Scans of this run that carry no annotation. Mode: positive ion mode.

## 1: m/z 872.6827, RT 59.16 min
ProductMz  height
184.2173  936
210.1744  499
504.5622  523
561.7440  412
588.7791  418
605.9150  411
616.7769  441
617.7471  792
627.7314  1080
686.9299  2309
687.9268  9999
751.7267  2093
759.9995  1263
760.9791  918
813.8262  1454
814.8917  7831
854.9224  3078
855.9889  685

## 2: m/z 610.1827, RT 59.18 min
ProductMz  height
149.0449  1667
167.0554  601
221.0842  2514
239.0948  1660
281.0513  1224
285.0097  2910
299.0618  2341
344.9765  519
355.0700  9999
400.9848  980
415.0366  1029
418.9956  867

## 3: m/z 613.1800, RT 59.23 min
ProductMz  height
149.0448  2851
150.0435  1050
167.0552  950
221.0841  3347
222.0845  2079
223.0807  1725
239.0945  2160
240.0954  1577
241.0915  998
282.0515  1113
285.0093  2776
286.0096  2607
287.0067  2778
288.0073  1577
299.0617  1830
300.0620  2157
301.0587  2046
302.0587  1092
355.0698  4143
356.0705  8334
357.0675  9999
358.0677  9887
402.9817  1206
403.9827  1108
417.0341  1177
418.0351  1405
420.9925  929
421.9936  1150

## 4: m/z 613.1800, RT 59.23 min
ProductMz  height
281.1857  419
283.2682  526
355.2494  3747
356.2527  7597
357.2436  9481
358.2283  9999
372.2937  592
373.2257  446
374.2932  470
556.6171  1200
557.6569  475
579.3649  444
580.3069  1328
596.0661  1015

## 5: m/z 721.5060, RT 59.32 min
ProductMz  height
184.1683  9999
185.0509  1211
579.6425  1434
580.7299  7685
581.7700  4953
607.5078  1373
663.6006  8495
674.7773  715
677.6718  423
703.8527  615
704.9491  1209
705.7935  439

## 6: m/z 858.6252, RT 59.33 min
ProductMz  height
195.1545  2137
197.0987  901
246.2041  9999
247.0912  528
589.6583  520
603.9274  765
673.9081  5473
703.0299  469
714.9014  406
717.9691  456
745.7078  510
798.9471  494
841.0466  967

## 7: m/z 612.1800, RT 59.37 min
ProductMz  height
149.0451  3340
150.0435  481
151.0416  659
167.0557  1321
221.0843  3886
222.0849  835
223.0811  1533
239.0951  2129
240.0962  622
241.0922  699
281.0516  1232
282.0521  569
283.0488  1189
285.0098  3813
286.0105  1800
287.0069  3078
299.0622  2697
300.0624  1012
301.0601  1745
344.9759  529
346.9742  843
355.0704  6484
356.0712  3908
357.0678  9999
400.9843  470
402.9840  1689
417.0349  1440
420.9948  1333

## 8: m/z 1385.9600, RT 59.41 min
ProductMz  height
260.8204  8471
286.1577  3535
316.2896  3593
367.2243  4821
447.8846  4240
602.2644  3855
604.9589  3598
609.3494  5170
751.8851  6742
763.6655  5165
788.7626  3742
815.0481  5722
831.3370  4050
861.1931  4697
905.5485  6616
940.5582  8959
1051.5193  3820
1083.2347  5278
1118.2678  4196
1136.8159  3554
1184.0798  4250
1201.6332  4499
1212.2703  3786
1234.8807  3984
1279.4135  6572
1341.7352  5673
1345.3412  9999
1374.7098  4189

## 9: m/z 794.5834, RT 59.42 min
ProductMz  height
184.0668  1871
185.9394  948
286.0912  948
587.2393  543
607.8475  640
608.6347  932
625.7969  509
652.8558  406
653.7422  6694
663.8143  1474
664.7563  549
669.7080  493
735.8392  9999
736.7899  539
738.9768  485
750.7847  695
751.7924  5317
752.9187  940
776.9319  2780

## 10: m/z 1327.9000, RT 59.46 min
ProductMz  height
295.1465  431
495.5939  1855
496.4971  1083
551.5005  1038
552.6144  3593
607.6052  582
608.5471  2666
609.8156  773
663.6438  5126
664.6528  9999
665.6384  2849
762.6599  601
788.8756  567

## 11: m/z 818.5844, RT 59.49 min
ProductMz  height
185.2109  729
631.8217  482
632.8870  518
633.7817  8124
663.6652  9999
677.8417  1048
775.7428  455

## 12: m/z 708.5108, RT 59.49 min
ProductMz  height
495.2657  4929
551.3289  9999
607.3914  7695
663.4540  2098

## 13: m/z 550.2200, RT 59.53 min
ProductMz  height
221.2221  2724
295.2478  1457
369.3221  2795
443.3512  1774
519.7918  576
531.7430  5522
533.1790  9999
533.9037  427

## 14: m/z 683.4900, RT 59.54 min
ProductMz  height
128.8257  2374
151.9621  1761
195.9859  2738
233.2659  2559
250.1842  3540
253.9731  2316
294.3177  1907
311.2211  3063
370.4031  6191
381.1885  1825
416.9163  1879
425.4649  3077
472.2830  1817
499.9323  5920
503.1044  2802
503.7441  1686
524.5768  2915
526.6715  2133
538.7214  6151
553.2579  1940
563.3596  4536
569.4364  1558
577.7350  1738
582.4397  1686
620.8641  9999
622.7794  6527
641.0453  1640
666.8510  4194

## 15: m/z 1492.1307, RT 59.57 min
ProductMz  height
112.9061  527
113.9407  514
183.8851  547
225.8301  581
265.1884  608
346.1088  677
414.4132  574
495.2510  1636
496.2513  1011
551.2957  868
552.3162  696
582.8350  606
605.5477  9999
606.5533  9433
607.3708  586
607.9645  729
768.3452  569
842.0877  501
1259.2825  965
1269.3052  962
1297.2802  1177
1297.9775  1554
1346.0150  680
1414.4268  712
1420.5879  548

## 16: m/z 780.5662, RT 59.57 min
ProductMz  height
388.4433  886
393.4482  422
394.4370  554
419.5152  795
420.5001  1625
429.4913  407
465.5312  492
516.8905  635
608.8837  480
620.8431  463
639.8653  9999
648.5480  934
663.6204  1142
664.7361  667
665.8046  1338
666.8713  507
695.8645  466
700.7916  578
721.7352  2531
722.6907  1604
724.9733  493
737.7924  606
761.8970  780
762.8427  2463
763.9386  1643

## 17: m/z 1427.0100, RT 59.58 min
ProductMz  height
282.8573  1413
587.7942  2380
641.7721  1876
674.0192  1857
674.9061  2273
691.2811  3801
697.9611  1343
743.3744  1885
763.9130  1345
790.2098  1752
820.3280  1337
824.2390  1461
981.2437  2400
1134.6235  2119
1165.4280  1645
1188.2000  1588
1217.6628  1872
1223.1753  2866
1248.6486  1872
1253.4022  7001
1305.1842  9999
1314.6403  5034
1316.6649  1391
1329.8175  3613
1366.7498  1942
1367.5074  2068
1382.9327  1525
1403.7606  2519

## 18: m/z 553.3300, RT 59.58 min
ProductMz  height
384.1444  1548
385.1468  1595
439.2027  509
440.2070  3681
441.2096  5995
496.2694  3044
497.2722  9999
553.3342  629

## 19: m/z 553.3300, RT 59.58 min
ProductMz  height
495.4890  1019
496.4583  8905
497.4268  9999

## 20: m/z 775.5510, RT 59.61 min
ProductMz  height
120.9663  600
164.0085  961
184.0733  9999
255.2316  1197
283.2633  2863
311.2948  1286
733.5144  551

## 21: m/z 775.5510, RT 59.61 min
ProductMz  height
185.1890  420
412.5073  1335
591.7712  2263
633.8820  632
635.8408  3396
653.8801  737
663.7040  5019
732.8729  497
733.7621  9999
759.0356  1025

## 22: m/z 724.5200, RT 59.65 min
ProductMz  height
187.1120  561
244.0299  521
256.2433  539
295.7820  882
311.3817  881
364.3924  2051
390.7105  1014
457.4633  705
542.5505  893
549.7809  703
600.7872  931
605.7402  936
607.8122  599
609.7319  538
611.7135  1121
612.4667  848
622.0422  820
625.7180  904
648.7255  574
663.8239  5229
664.8683  5952
665.7107  8827
667.7665  1586
668.8607  857
681.7209  9999
705.9052  879
706.9526  2494
716.3187  1208

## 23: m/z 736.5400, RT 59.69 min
ProductMz  height
94.0490  643
124.9574  636
184.0733  7558
185.0771  2010
266.2846  9174
292.3000  9999
302.0937  601
307.8316  507
388.4731  568
430.4236  670
439.1858  1079
455.0023  535
495.2617  1820
496.2658  1291
551.3219  2330
552.3306  1542
562.1724  555
604.8865  629
669.0964  648
705.4927  638

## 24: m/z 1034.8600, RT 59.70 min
ProductMz  height
210.2576  2383
279.2957  1774
348.9606  1902
354.6506  4941
373.2198  4592
374.0614  2302
460.1137  1955
525.9275  4235
559.5952  1888
602.8222  1981
621.5921  2585
626.7766  2035
651.7886  3374
665.9789  2436
695.9294  4689
738.7666  2339
751.3324  2632
753.2010  2281
762.5186  2063
780.9866  4314
839.9042  4807
894.9498  3994
910.9762  2671
913.7875  2118
922.2263  6137
946.9919  3449
1017.0870  9999
1018.3138  5356

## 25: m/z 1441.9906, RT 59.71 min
ProductMz  height
357.7132  3278
505.4494  5888
578.3231  3318
593.6321  7236
668.7148  4729
718.4375  3913
745.8822  3086
753.8038  3327
779.7106  9999
788.6508  8271
811.0463  3642
814.8448  4672
858.9963  7265
998.8046  4924
1045.2736  5029
1125.1362  3071
1173.4834  6567
1186.4871  3769
1190.3331  8710
1202.3816  4309
1270.1725  6806
1294.0829  3371
1316.3402  6640
1345.8115  3047
1348.4117  3952
1365.7650  3967
1386.7999  4602
1387.9187  4499

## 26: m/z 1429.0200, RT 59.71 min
ProductMz  height
422.3093  599
502.0941  848
613.5343  896
636.9133  769
698.7524  652
701.9413  1346
726.9703  1148
740.8988  2202
789.0627  780
837.3549  741
868.5223  660
1016.5677  695
1053.1229  729
1060.6050  594
1144.5444  677
1161.7202  929
1185.5581  681
1190.8011  609
1196.3105  1398
1205.5565  9999
1226.8362  1412
1237.6888  704
1258.3976  1080
1278.1355  1388
1282.0652  861
1344.8154  638
1374.2688  630
1383.9320  1747

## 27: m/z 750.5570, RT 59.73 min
ProductMz  height
298.8000  435
341.3147  621
430.2878  511
607.8146  1435
608.8159  2871
609.8309  9999
663.7365  7621
686.4620  546
697.8627  778
707.6547  2524
747.2900  563

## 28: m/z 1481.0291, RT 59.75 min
ProductMz  height
306.6681  2419
364.6877  2069
365.4079  8276
376.7244  3720
390.3706  6503
392.3810  4938
514.5434  4145
535.8583  2469
564.9523  5849
587.8298  7856
668.9202  4062
728.8954  9999
731.7950  4399
754.8635  9047
755.9014  2450
819.8013  3703
843.5333  4372
847.7363  2098
907.8823  2641
1002.9578  3012
1213.5586  2693
1258.2832  1918
1304.2942  7128
1329.5824  2878
1357.3900  2544
1375.8524  2534
1383.7235  4482
1403.0488  2890

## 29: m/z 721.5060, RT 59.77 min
ProductMz  height
184.2126  9999
302.2512  1947
308.1812  1180
322.7457  2181
393.8813  1533
423.3324  663
447.3078  907
477.7499  845
492.8295  859
513.4468  677
562.7280  785
569.6057  766
570.2801  1157
579.5831  2851
580.7153  5146
589.3578  778
595.4253  1423
604.8503  601
620.3577  615
624.0076  1130
654.9635  959
663.7959  2376
664.7773  1922
696.4264  625
702.9509  1138
703.8540  1587
711.9749  765
712.8425  756

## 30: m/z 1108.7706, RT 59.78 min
ProductMz  height
233.9155  2649
274.2019  2055
310.6677  3491
334.6975  5200
447.8904  4338
478.6795  2771
500.1707  2849
508.4838  9340
523.6063  8036
530.2473  2907
598.2490  2127
603.0424  3059
604.8414  7572
610.3470  2261
622.9178  4963
625.5131  5463
680.4370  2433
790.9437  3493
887.4332  1809
931.9248  2649
978.8756  2617
997.1306  4487
1002.1240  1732
1045.7893  2885
1057.5123  1809
1074.3318  9999
1079.2505  2374
1091.2563  8007

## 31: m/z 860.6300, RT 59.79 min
ProductMz  height
195.1776  1254
197.2378  9999
246.1935  6616
247.2611  2885
300.3685  1402
345.2534  1481
457.4948  984
478.5541  941
495.5578  1047
553.3312  2700
594.5918  1058
605.7529  3962
615.1425  1686
619.7218  1033
663.8737  2276
675.8533  5839
677.9561  1556
719.9170  931
765.3368  1937
773.9025  942
782.5920  1495
800.8228  1263
801.8064  2639
817.8829  1247
827.8672  1418
837.9141  1167
842.9990  4565
843.9194  1338

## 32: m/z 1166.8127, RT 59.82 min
ProductMz  height
407.0142  2305
553.9818  3019
583.7298  1532
603.6936  4905
604.8196  9607
605.7020  1580
622.6875  1951
679.4374  2781
680.7511  9999
706.2446  2278
735.5636  1689
784.8116  3698
797.8296  1522
843.0032  1937
846.7007  2016
854.9855  4489
877.3834  5086
896.0764  3758
1004.8781  9017
1040.8267  4816
1055.3806  4058
1084.0912  2670
1091.0931  4132
1109.2615  3163
1125.8152  1601
1129.8839  1999
1137.3331  7327
1149.3219  3800

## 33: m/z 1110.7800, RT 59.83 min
ProductMz  height
348.1675  3796
353.6591  5048
408.4138  3769
495.9254  6161
508.3549  6996
526.4044  3054
548.6349  2588
562.8538  3105
566.6781  8774
665.3696  3318
709.9478  3257
798.9993  5478
842.4119  2644
848.6008  3737
882.8959  3127
919.1912  9999
928.8903  7817
954.6100  2878
966.6760  3413
975.5321  2578
998.1605  7109
999.3623  6918
1007.0746  3257
1018.8684  7851
1051.4650  7973
1079.1848  3359
1083.4866  3540
1093.1921  7690

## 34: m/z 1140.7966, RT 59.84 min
ProductMz  height
310.6677  1955
313.2254  1579
338.8632  1095
443.6663  2099
514.7665  1198
579.7086  906
580.5612  1737
587.1967  962
612.9484  1533
636.8525  1187
654.8817  9999
668.6324  1112
674.9535  1506
703.6234  1456
722.7415  1655
757.9062  1362
765.3062  1894
806.6194  1533
814.9147  1090
816.9740  1671
914.9825  950
928.9067  2090
978.9037  7094
1054.0426  894
1060.3990  6142
1109.2432  1542
1122.6342  1140
1123.2861  2291

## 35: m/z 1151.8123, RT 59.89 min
ProductMz  height
444.3135  4069
466.3091  3598
514.5371  2741
550.5946  2688
563.7212  2666
565.5740  3239
666.9110  4575
718.9037  2876
746.9442  2898
760.8694  2658
811.1334  6337
816.1021  4646
856.9344  4855
939.2562  3698
1000.0391  5327
1007.2101  2937
1013.0188  5444
1023.3119  2866
1041.1340  4260
1042.2656  6879
1067.2642  4814
1093.2885  3376
1096.0100  2668
1105.1774  8105
1117.1627  6811
1121.3951  5141
1135.2090  9999
1138.2955  3823

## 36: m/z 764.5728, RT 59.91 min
ProductMz  height
184.1735  9999
185.0736  3310
186.2264  2235
426.3687  435
520.6122  474
577.9064  691
578.9093  904
579.7308  2632
584.8711  933
608.4931  403
609.8832  814
663.7239  2113
664.8916  1085
665.7517  5288
666.6399  670
684.0129  473
704.8118  654
706.1785  1027
707.0104  479
707.9104  969
721.8103  1056
733.0823  797
746.0234  1478
747.1160  1333
747.9062  596

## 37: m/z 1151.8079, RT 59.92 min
ProductMz  height
283.9538  1958
370.9178  3281
428.8231  2854
505.9180  4965
516.6292  6533
521.2066  2021
529.0192  1809
538.5956  3073
575.1858  2107
584.6215  9999
658.0641  4216
666.9991  3217
675.6051  1975
737.1694  1719
806.1422  1938
886.6063  1661
889.6887  1961
923.0779  1738
924.0990  1880
928.1525  4069
990.1421  2409
1011.4371  1673
1075.6245  1914
1085.8947  1806
1092.1781  9145
1115.2115  2036
1125.7083  2966
1134.4576  9599

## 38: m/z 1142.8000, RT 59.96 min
ProductMz  height
459.5403  1699
489.8946  1492
501.6044  1771
533.4784  1947
538.7009  2317
560.0367  1498
560.6913  3215
582.4380  1974
638.9480  9999
640.8205  2401
657.0278  6591
709.1164  1955
739.7379  1505
757.8678  2895
759.3927  1824
805.4194  1521
815.9004  2671
867.2979  3803
890.9261  1822
980.4219  5356
981.0936  9896
994.8135  1937
1030.8239  1643
1054.2966  1598
1057.6891  2339
1093.1482  2580
1125.4478  6689
1127.3296  1554

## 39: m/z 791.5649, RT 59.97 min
ProductMz  height
184.0735  9999
185.0771  3266
186.0777  2226

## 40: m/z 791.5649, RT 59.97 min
ProductMz  height
184.1871  1561
185.0913  603
186.1429  506
605.7760  1057
606.7860  9999
611.7959  558

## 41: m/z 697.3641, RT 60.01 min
ProductMz  height
322.1890  411
340.1342  2649
566.8710  456
679.0373  989
680.4092  9999

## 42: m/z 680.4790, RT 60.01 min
ProductMz  height
622.7682  957
644.8710  543
662.8495  9999
663.7399  2771

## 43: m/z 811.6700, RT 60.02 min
ProductMz  height
184.1277  8783
184.8141  976
628.8504  1282
670.8795  1504
751.8544  1865
752.7651  9999
793.8945  2851

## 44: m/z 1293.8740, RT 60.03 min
ProductMz  height
362.7567  2313
548.4553  1806
568.4645  3962
576.5720  2680
604.8992  2876
690.5557  2734
735.6964  2617
746.0194  2068
754.1621  1968
796.9907  2488
812.8589  2441
831.3815  2602
837.0190  4643
925.0389  4980
926.0769  5410
1008.2266  4121
1017.2349  1990
1034.8569  2622
1107.6777  3747
1122.1167  3740
1164.9900  2481
1186.4357  4301
1195.0837  1921
1220.2426  6259
1259.2664  1965
1264.2816  3952
1275.4147  9999
1276.3844  9364

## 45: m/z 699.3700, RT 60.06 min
ProductMz  height
340.1768  877
341.2061  655
342.2115  1229
568.9197  900
681.2462  1706
682.4156  9999

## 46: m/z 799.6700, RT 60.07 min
ProductMz  height
184.1765  9999
658.8386  2746
781.9115  2400

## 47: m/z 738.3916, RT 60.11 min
ProductMz  height
268.3144  1205
269.2991  408
538.7813  465
597.6558  498
607.6494  495
662.8020  605
663.7090  3493
678.8964  546
679.7092  519
681.9095  1408
682.7777  875
694.1960  551
695.1152  1108
695.7992  9999
696.8148  555
719.9109  1785
720.8757  4129
721.9176  676

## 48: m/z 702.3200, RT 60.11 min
ProductMz  height
311.2582  492
313.2740  520
339.2898  9999
364.2613  1586
702.3215  1329

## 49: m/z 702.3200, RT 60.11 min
ProductMz  height
339.4192  2522
364.3993  9999
390.4515  567
392.4539  582
683.8627  440
684.7981  1780

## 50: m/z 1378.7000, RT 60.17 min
ProductMz  height
587.9846  7974
726.5464  2822
754.4753  4241
757.6713  2895
791.7767  5046
792.9032  3446
798.7100  5326
815.0018  2830
853.3207  4670
951.3348  2811
953.2738  3619
1036.0735  2783
1057.7089  2872
1060.2117  4268
1064.4009  3909
1136.6536  3559
1176.3256  5237
1177.1479  4201
1199.9127  3776
1212.4967  2872
1251.3295  3200
1266.6780  6359
1270.6107  4629
1275.0699  9218
1301.3304  3119
1336.8324  9999
1341.6365  6521
1360.3479  3481

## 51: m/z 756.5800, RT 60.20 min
ProductMz  height
366.4541  9999
394.4610  671
615.8109  4274
738.0840  933
738.8523  7685

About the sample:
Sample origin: Homo sapiens
Mass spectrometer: LTQ Orbitrap Velos
This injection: treatment: icMERS-CoV infection; method: lipidomics LC-MS/MS positive mode, HSS T3 column, LTQ Orbitrap Velos; time: 12 h; material: primary human airway epithelial cells
Title: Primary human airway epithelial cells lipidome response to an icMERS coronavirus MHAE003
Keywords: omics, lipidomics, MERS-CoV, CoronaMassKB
